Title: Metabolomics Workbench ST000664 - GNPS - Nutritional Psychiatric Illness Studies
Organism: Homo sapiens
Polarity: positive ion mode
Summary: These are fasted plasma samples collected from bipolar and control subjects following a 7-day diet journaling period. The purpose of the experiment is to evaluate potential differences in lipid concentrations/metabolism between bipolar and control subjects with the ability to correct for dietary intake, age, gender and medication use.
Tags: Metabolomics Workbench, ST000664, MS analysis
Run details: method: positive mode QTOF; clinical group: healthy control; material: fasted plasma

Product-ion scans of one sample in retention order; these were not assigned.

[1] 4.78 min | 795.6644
major [over 25%] at m/z 483.3511	795.6566	778.6382	409.3242.
moderate [5 to 25%] at m/z 175.1342	735.2684	233.1667	291.2151	184.0725	735.4604	734.2545	736.4487.
minor [up to 5%] at m/z 737.4947	117.0911	175.0864	621.3098	735.4246	612.5154	174.1494	760.3393	59.0511	736.5062	778.4603	735.2399.

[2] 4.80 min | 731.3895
major [over 25%] at m/z 111.0925	731.3950.
moderate [5 to 25%] at m/z 643.2792	713.4832	184.0782	414.3124	674.2570	729.0192	184.0635.
minor [up to 5%] at m/z 621.2791	184.0941.

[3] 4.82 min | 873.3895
major [over 25%] at m/z 679.3638	253.0893	195.0352.
moderate [5 to 25%] at m/z 59.0637.
minor [up to 5%] at m/z 815.3497	643.2968	815.3186.

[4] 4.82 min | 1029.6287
major [over 25%] at m/z 643.2927	622.3095	621.3073	1029.6176.
moderate [5 to 25%] at m/z 639.3313	638.3402	565.2534.
minor [up to 5%] at m/z 409.3314	644.2968	719.2552	510.1971	509.1822	509.2115	566.2459.

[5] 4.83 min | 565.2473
major [over 25%] at m/z 565.2442	509.1808.
moderate [5 to 25%] at m/z 453.1174	223.0520	279.1152	335.1773	271.2065.
minor [up to 5%] at m/z 397.0589	215.1447	297.1241	371.0505	431.3371	241.0588	413.3207.

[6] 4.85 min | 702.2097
major [over 25%] at m/z 702.2110	371.0991	355.0675	445.1193	429.0876	644.2910	643.2890	341.0160.
moderate [5 to 25%] at m/z 281.0499	223.0657	667.1714	297.0828	266.9951	207.0327	685.1921	315.0893	184.0698.
minor [up to 5%] at m/z 519.1245	463.1302	503.2965	359.0191	299.0531	147.0636	389.0992	415.0320	73.0483	221.0831	267.0114	503.1173	149.0439.

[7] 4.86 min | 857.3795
major [over 25%] at m/z 237.0815	857.3767.
moderate [5 to 25%] at m/z 195.0374.
minor [up to 5%] at m/z 719.2667	116.9691.

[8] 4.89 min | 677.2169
major [over 25%] at m/z 617.1771	184.0755.
moderate [5 to 25%] at m/z 554.9120	617.4305	616.1713	617.1303	617.4756	579.5349	528.8616	555.2465	556.9153	660.4218	615.4013	259.0641	579.5624	444.9363	185.0798	660.4826	659.4955	368.3246.
minor [up to 5%] at m/z 558.1566	536.9001	448.9159	618.1632	618.5352	614.9672	508.9012	404.8658	659.4417.

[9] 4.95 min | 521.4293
major [over 25%] at m/z 521.4301.
moderate [5 to 25%] at m/z 59.0628	195.0358.
minor [up to 5%] at m/z 504.3089	116.9665.

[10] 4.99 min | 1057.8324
major [over 25%] at m/z 1057.8416	773.5580.
moderate [5 to 25%] at m/z 1040.8160	175.1325.
minor [up to 5%] at m/z 233.1758	720.4072	291.2187	622.3112	621.3056	407.2982	465.3375	523.3837	349.2589	581.4169	117.0910	639.4701.

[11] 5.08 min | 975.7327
major [over 25%] at m/z 975.7229	691.4532	958.6774.
moderate [5 to 25%] at m/z 915.5627	354.3863	958.7267	913.4801	972.5864	691.4232	862.2270.
minor [up to 5%] at m/z 958.7584	913.6485	621.3184	59.0599	691.4929	622.2950.

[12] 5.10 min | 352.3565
major [over 25%] at m/z 232.9821	352.3567	293.0009	148.8927	250.9894.
moderate [5 to 25%] at m/z 311.0065	335.3293	146.8732	317.2586	310.9790	59.0624	334.2021	83.0917	71.0896.
minor [up to 5%] at m/z 335.3498	81.0692	190.9386	335.1819	317.2887	292.0303	147.1237	81.0825	247.8710	55.0570	219.0847	207.1444.

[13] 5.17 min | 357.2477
major [over 25%] at m/z 162.9518	348.2414	284.2675	222.0191	104.1109.
moderate [5 to 25%] at m/z 118.9192	340.3599	59.0735	264.2616	162.9404	236.2347	184.0684	57.0720	163.1251.
minor [up to 5%] at m/z 246.2176	240.0297	180.9558.

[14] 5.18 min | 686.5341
major [over 25%] at m/z 675.5406	638.4521	184.0733.
moderate [5 to 25%] at m/z 686.5251	676.5499	514.4496	514.4663	657.0043.
minor [up to 5%] at m/z 657.5308	413.2683	674.7012	645.3090.

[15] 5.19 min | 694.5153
major [over 25%] at m/z 694.5220	579.5314.
moderate [5 to 25%] at m/z 474.4700	492.4747	664.9895.
minor [up to 5%] at m/z 448.7762	677.4332	664.9580	280.2643	654.4213	654.4020	636.5125	407.2456	677.4639	677.4130	346.0110	184.0781	665.4745	252.2275	654.4539.

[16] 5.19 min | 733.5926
major [over 25%] at m/z 675.5413	184.0736.
moderate [5 to 25%] at m/z 733.5947.

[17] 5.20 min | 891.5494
major [over 25%] at m/z 697.5214.
moderate [5 to 25%] at m/z 638.4512	891.5555	514.4609.

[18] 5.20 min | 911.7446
major [over 25%] at m/z 599.4344	911.7491	894.7211.
moderate [5 to 25%] at m/z 175.1328	233.1773.
minor [up to 5%] at m/z 291.2182	117.0921	407.2963	349.2579.

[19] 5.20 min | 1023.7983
major [over 25%] at m/z 675.5479	697.5154	697.5389.
moderate [5 to 25%] at m/z 1023.8107	519.4933	1005.6877	843.6050	184.0716	638.4492	697.4838	1005.6348	1023.7936	1005.6653	514.4562	698.5106	104.1087	698.5396	263.2632.
minor [up to 5%] at m/z 676.5593	638.4742.

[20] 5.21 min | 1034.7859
major [over 25%] at m/z 697.5197	1034.7882	638.4444.
moderate [5 to 25%] at m/z 698.5273	514.4642.
minor [up to 5%] at m/z 652.7228.

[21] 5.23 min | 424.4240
major [over 25%] at m/z 59.0627	424.4244	239.1507	407.3349.
moderate [5 to 25%] at m/z 149.0233	133.0873	389.2823	366.3835	89.0626	407.2545	195.0341.
minor [up to 5%] at m/z 230.2400	407.2899	364.1916	325.2901	308.2896	71.0881	406.2489	389.2310	363.9923	167.0375	284.2917.

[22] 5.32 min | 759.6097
major [over 25%] at m/z 701.5537	184.0736.
moderate [5 to 25%] at m/z 759.6039.

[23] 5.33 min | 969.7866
major [over 25%] at m/z 657.4722	969.7815	952.7560.
moderate [5 to 25%] at m/z 175.1325	233.1742.
minor [up to 5%] at m/z 291.2162	349.2565	117.0911	407.2992	465.3506.

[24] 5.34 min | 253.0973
major [over 25%] at m/z 195.0364	116.9685	59.0633.
moderate [5 to 25%] at m/z 134.9798.
minor [up to 5%] at m/z 114.9519	88.9373	152.9899.

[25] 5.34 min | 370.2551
major [over 25%] at m/z 370.2548	361.2531	162.9472.
moderate [5 to 25%] at m/z 262.2570	118.9181	222.0227.
minor [up to 5%] at m/z 362.9026	355.2514	360.1006	136.9245	240.0271	116.9709	104.1046	180.9594	353.2061	86.0988	294.2247	208.0085	184.0738	259.1473.

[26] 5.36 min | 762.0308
major [over 25%] at m/z 703.5609	540.4774	184.0720.
moderate [5 to 25%] at m/z 762.0312	723.5156	664.4713	723.5529	185.0739	704.5495	702.5517	731.9925.
minor [up to 5%] at m/z 724.5187	664.4889	704.5916	186.0754	724.5428	500.4781	664.4276.

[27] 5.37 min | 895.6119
major [over 25%] at m/z 701.5566.
moderate [5 to 25%] at m/z 184.0735.

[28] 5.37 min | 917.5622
major [over 25%] at m/z 723.5382.
moderate [5 to 25%] at m/z 664.4640	917.5624.
minor [up to 5%] at m/z 540.4741.

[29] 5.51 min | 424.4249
major [over 25%] at m/z 364.2589	59.0632	424.4292	355.2474.
moderate [5 to 25%] at m/z 364.7637	162.9465	250.2527	407.3252	266.1416	222.0238	355.7501	364.7542.
minor [up to 5%] at m/z 177.1053	418.2090	251.2516	239.1519	407.3492	355.2845	239.1414	394.7800	394.2642	364.2027	356.2553	240.0241	419.2135	364.7859.

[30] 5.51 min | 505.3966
major [over 25%] at m/z 505.4011	59.0644.
moderate [5 to 25%] at m/z 195.0335.
minor [up to 5%] at m/z 470.3539	445.3672	217.0092	470.3642	403.3705.

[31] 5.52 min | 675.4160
major [over 25%] at m/z 675.4145	184.0737.
minor [up to 5%] at m/z 617.1633	657.5340.

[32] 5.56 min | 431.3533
major [over 25%] at m/z 237.0843	195.0371.
moderate [5 to 25%] at m/z 165.0899	166.0946	116.9681	167.0691	403.3542	167.0966	413.3513	193.0864	206.1305	134.9785	220.1370.
minor [up to 5%] at m/z 163.1124	207.1046	179.1068	165.0596	174.1038	151.0727	203.1060	164.1171	347.2818	149.0940	147.0794	123.1169	262.1813	178.0943	175.0715	191.1100	137.0944	146.1080	187.1156	361.3020	239.9440	219.1408	207.1343.

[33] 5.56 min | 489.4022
major [over 25%] at m/z 489.4047	237.0798.
moderate [5 to 25%] at m/z 59.0633	431.3567	295.1472	195.0321.
minor [up to 5%] at m/z 195.0425	59.0746	116.9703	195.0554	431.1090.

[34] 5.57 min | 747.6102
major [over 25%] at m/z 689.5538	747.5991	184.0731.
minor [up to 5%] at m/z 729.5869.

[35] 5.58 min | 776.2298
major [over 25%] at m/z 776.2263	355.0707	371.1004.
moderate [5 to 25%] at m/z 445.1169	429.0860	281.0494	341.0162	503.1074	741.1999	184.0742	593.4503	266.9991	519.1371	717.4482	297.0805	223.0607.
minor [up to 5%] at m/z 415.0405	741.1619	389.1105	207.0340	147.0669	185.0757	717.4150	754.5424	299.0620	221.0828	593.1473	285.0251	353.9465	186.0806	571.4648.

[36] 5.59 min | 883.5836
major [over 25%] at m/z 469.3618	689.5540	437.3609.
moderate [5 to 25%] at m/z 184.0735	883.5914.

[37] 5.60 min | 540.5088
major [over 25%] at m/z 327.2048	59.0637	133.0883.
moderate [5 to 25%] at m/z 195.0392	464.4461	372.9815	177.1101	153.0036	116.9650	195.0295.
minor [up to 5%] at m/z 346.2401.

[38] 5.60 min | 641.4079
major [over 25%] at m/z 195.0367	371.0552.
moderate [5 to 25%] at m/z 389.0634	565.0876	641.4116	253.0907	116.9687.
minor [up to 5%] at m/z 165.0909	565.0632	196.0378.

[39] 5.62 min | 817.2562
major [over 25%] at m/z 817.2548.
moderate [5 to 25%] at m/z 730.5324	59.0642.
minor [up to 5%] at m/z 759.5801	195.0333	759.5583	184.0779	371.0443	621.0472	371.0597	758.5497	583.5135	403.1552.

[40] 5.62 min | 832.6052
major [over 25%] at m/z 774.5620	184.0723.
moderate [5 to 25%] at m/z 647.4510	687.4736	752.5367	607.4020	563.3668	687.5012	786.5529	732.4819	563.3404	550.3547.
minor [up to 5%] at m/z 576.3607	774.5006	632.4296	184.0933	773.5179	222.0950	124.9988	815.6360	728.5034	686.4891	679.4124	675.4819	649.4598	639.3889	504.2760	788.4797	733.5394	676.4415	647.4131.
